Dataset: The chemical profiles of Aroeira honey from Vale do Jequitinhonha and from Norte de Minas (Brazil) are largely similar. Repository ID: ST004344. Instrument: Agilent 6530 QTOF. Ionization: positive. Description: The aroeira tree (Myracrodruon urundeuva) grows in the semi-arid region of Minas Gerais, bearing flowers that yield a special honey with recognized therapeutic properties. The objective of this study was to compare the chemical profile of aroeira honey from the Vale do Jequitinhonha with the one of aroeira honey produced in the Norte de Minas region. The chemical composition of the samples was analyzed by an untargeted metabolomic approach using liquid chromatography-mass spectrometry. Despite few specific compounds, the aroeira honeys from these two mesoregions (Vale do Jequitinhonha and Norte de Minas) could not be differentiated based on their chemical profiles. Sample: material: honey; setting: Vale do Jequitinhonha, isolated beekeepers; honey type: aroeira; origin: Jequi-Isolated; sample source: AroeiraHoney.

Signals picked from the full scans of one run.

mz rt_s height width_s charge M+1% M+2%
257.132 564 1.1e3 12 - - -
335.104 565 1.2e3 3 - - -
311.138 565 1.0e3 6 - - -
151.111 565 9.7e2 7 - - -
138.964 565 9.6e2 4 - - -
315.153 566 2.2e3 4 - - -
121.089 566 1.1e3 5 - - -
122.126 566 8.9e2 6 - - -
183.093 567 1.4e3 5 - - -
158.153 567 1.2e3 11 - - -
116.931 567 1.5e3 20 - - -
167.037 567 9.1e2 5 - - -
283.171 567 9.1e2 8 - - -
273.183 568 1.5e3 9 - - -
176.073 568 1.4e3 4 - - -
311.168 568 8.4e2 3 - - -
149.061 568 1.6e3 13 - - -
148.040 568 1.6e3 11 - - -
166.959 568 1.2e3 15 - - -
269.128 568 1.1e3 5 - - -
105.036 568 1.1e3 5 - - -
126.966 568 1.0e3 4 - - -
245.075 568 9.8e2 5 - - -
134.941 568 8.9e2 6 - - -
316.156 568 8.5e2 5 - - -
185.108 569 2.9e3 6 - - -
292.165 569 1.0e3 4 - - -
130.027 569 9.4e2 4 - - -
127.036 569 9.0e2 8 - - -
274.097 569 1.8e3 4 - - -
186.149 569 1.3e3 51 - - -
140.957 569 1.1e3 10 - - -
267.121 569 9.8e2 6 - - -
209.116 569 9.7e2 9 - - -
305.156 570 1.3e3 41 - - -
365.101 570 9.8e2 3 - - -
167.032 570 9.7e2 5 - - -
158.059 570 9.5e2 8 - - -
245.135 570 8.9e2 11 - - -
162.114 570 8.8e2 10 - - -
233.135 570 8.6e2 15 - - -
407.188 570 2.5e3 4 - - -
446.798 570 8.8e2 9 - - -
138.965 570 8.4e2 10 - - -
289.125 571 1.2e3 12 - - -
216.128 571 1.1e3 9 - - -
410.183 571 9.7e2 4 - - -
477.822 571 8.8e2 41 - - -
250.086 571 8.6e2 6 - - -
121.101 571 1.1e3 15 - - -
188.072 572 2.4e3 5 - - -
273.186 572 1.7e3 6 - - -
315.156 572 1.7e3 11 - - -
441.803 572 1.4e3 31 - - -
371.316 572 8.4e2 10 - - -
170.996 572 1.3e3 8 - - -
337.089 572 1.3e3 5 - - -
429.243 572 1.2e3 4 - - -
133.065 572 1.2e3 5 - - -
144.102 572 1.1e3 6 - - -
299.161 572 9.1e2 5 - - -
124.961 572 8.4e2 5 - - -
347.130 573 3.0e3 7 - - -
274.119 573 1.6e3 6 - - -
150.115 573 1.4e3 19 - - -
128.143 573 8.6e2 18 - - -
303.139 573 1.6e3 16 - - -
284.114 573 1.4e3 7 - - -
394.300 573 9.4e2 6 - - -
154.975 573 8.4e2 14 - - -
473.194 574 1.2e3 9 - - -
137.061 574 8.4e2 11 - - -
152.071 574 2.1e3 5 - - -
100.956 574 1.6e3 8 - - -
179.072 574 1.2e3 4 - - -
122.055 574 1.1e3 7 - - -
959.965 574 1.1e3 28 - - -
162.058 574 8.9e2 4 - - -
120.046 574 8.8e2 12 - - -
109.066 575 2.3e3 5 - - -
273.223 575 8.9e2 6 - - -
443.805 575 8.8e2 7 - - -
243.114 575 8.6e2 4 - - -
145.048 575 2.1e3 5 - - -
110.976 575 2.0e3 35 - - -
353.303 575 1.7e3 62 - - -
195.088 575 1.6e3 4 - - -
116.050 575 1.2e3 5 - - -
371.169 575 1.1e3 5 - - -
245.075 575 1.0e3 4 - - -
441.298 575 1.0e3 18 - - -
151.074 575 9.5e2 6 - - -
421.172 575 9.0e2 4 - - -
132.082 576 1.7e3 5 - - -
209.076 576 9.5e2 4 - - -
429.242 576 9.2e2 8 - - -
194.118 576 9.2e2 28 - - -
457.197 577 2.5e3 13 - - -
234.148 577 1.6e3 35 - - -
394.144 577 1.2e3 3 - - -
